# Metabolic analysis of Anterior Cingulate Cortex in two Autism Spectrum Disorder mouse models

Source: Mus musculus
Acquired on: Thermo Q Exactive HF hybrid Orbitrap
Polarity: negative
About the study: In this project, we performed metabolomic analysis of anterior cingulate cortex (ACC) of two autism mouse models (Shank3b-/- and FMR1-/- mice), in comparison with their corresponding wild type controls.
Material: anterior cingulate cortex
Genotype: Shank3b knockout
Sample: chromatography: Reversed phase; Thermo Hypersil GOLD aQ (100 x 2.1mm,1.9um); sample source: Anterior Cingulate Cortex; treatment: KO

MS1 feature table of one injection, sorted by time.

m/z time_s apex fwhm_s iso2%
201.9052 31 5.0e5 2 -
202.9041 31 4.9e5 2 -
198.9062 31 4.3e5 2 -
221.0248 31 4.2e5 1 -
114.9346 31 4.0e5 2 -
141.9292 31 3.7e5 2 -
200.9043 31 3.1e5 2 -
203.9056 31 2.9e5 2 -
176.9098 31 2.5e5 1 -
276.8340 31 1.7e5 11 -
179.0147 31 1.1e5 26 -
621.8147 32 1.1e6 1 -
635.8315 32 1.0e6 1 -
176.9612 32 1.0e6 1 -
190.9863 32 1.0e6 3 -
532.9062 32 1.0e6 1 -
192.9655 32 9.3e5 1 -
563.8443 32 9.0e5 1 -
409.8298 32 8.7e5 1 -
132.9240 32 8.2e5 3 -
175.9630 32 7.6e5 1 -
310.9028 32 7.3e5 1 -
411.9705 32 6.9e5 1 -
494.9381 32 6.7e5 1 -
218.9589 32 6.6e5 3 -
352.9140 32 6.4e5 1 -
471.8514 32 6.4e5 1 -
445.8518 32 6.3e5 1 -
465.9450 32 6.0e5 1 -
309.9048 32 5.9e5 1 -
453.9248 32 5.8e5 3 -
312.9182 32 5.8e5 1 -
474.8448 32 5.5e5 1 -
493.9405 32 5.5e5 1 -
401.9131 32 5.5e5 1 -
450.9313 32 5.4e5 1 -
107.9267 32 5.3e5 1 -
192.9819 32 5.3e5 1 -
106.9189 32 4.8e5 3 -
386.8843 32 4.8e5 3 -
466.9430 32 4.7e5 1 -
177.9587 32 4.6e5 1 -
411.8267 32 4.5e5 1 -
326.9174 32 4.4e5 1 -
492.9420 32 4.4e5 1 -
454.7926 32 4.2e5 1 -
395.9231 32 4.1e5 1 -
131.9732 32 4.1e5 1 -
452.7948 32 3.8e5 2 -
278.0211 32 3.3e5 3 -
393.9638 32 2.7e5 1 -
213.9090 32 2.5e5 1 -
453.7932 32 2.5e5 1 -
259.9999 32 2.5e5 1 -
277.8319 32 2.4e5 3 -
112.0521 32 1.0e6 29 -
343.8999 32 7.7e5 3 -
115.0769 32 5.7e5 3 -
113.9267 32 5.6e5 3 -
176.9507 32 3.9e5 11 -
383.9040 32 3.7e5 2 -
143.1082 32 3.6e5 2 -
207.9528 32 3.4e5 4 -
117.9196 32 2.7e5 3 -
217.9611 32 2.4e5 6 -
171.1395 32 2.2e5 2 -
129.0926 32 2.0e5 37 -
131.9448 32 1.9e5 2 -
135.0457 32 1.8e5 35 -
149.0613 32 1.8e5 3 -
151.0406 32 1.4e5 6 -
431.8895 33 2.5e5 3 -
384.9014 33 2.3e5 3 -
148.9396 33 1.7e5 5 -
347.8771 33 1.6e5 4 -
232.9760 33 1.3e5 5 -
454.9250 33 1.2e5 4 -
377.9866 33 1.1e5 4 -
211.9199 33 1.1e6 7 -
449.8992 33 1.0e6 4 -
388.8796 33 7.7e5 3 -
387.8817 33 7.4e5 3 -
446.9056 33 6.8e5 5 -
233.8678 33 6.6e5 3 -
217.0037 33 3.8e5 36 -
270.9430 33 3.2e5 3 -
432.8874 33 2.9e5 3 -
232.8701 33 2.8e5 4 -
210.9222 33 2.4e5 3 -
405.8929 33 2.4e5 5 -
433.8871 33 2.4e5 5 -
335.9754 33 2.3e5 3 -
169.9093 33 1.9e5 11 -
167.9301 33 1.9e5 16 -
237.9511 33 1.9e5 3 -
333.9513 33 1.6e5 3 -
408.8325 33 1.4e5 3 -
272.9395 33 1.3e5 4 -
522.8314 33 1.1e5 3 -
435.8829 33 1.1e5 5 -
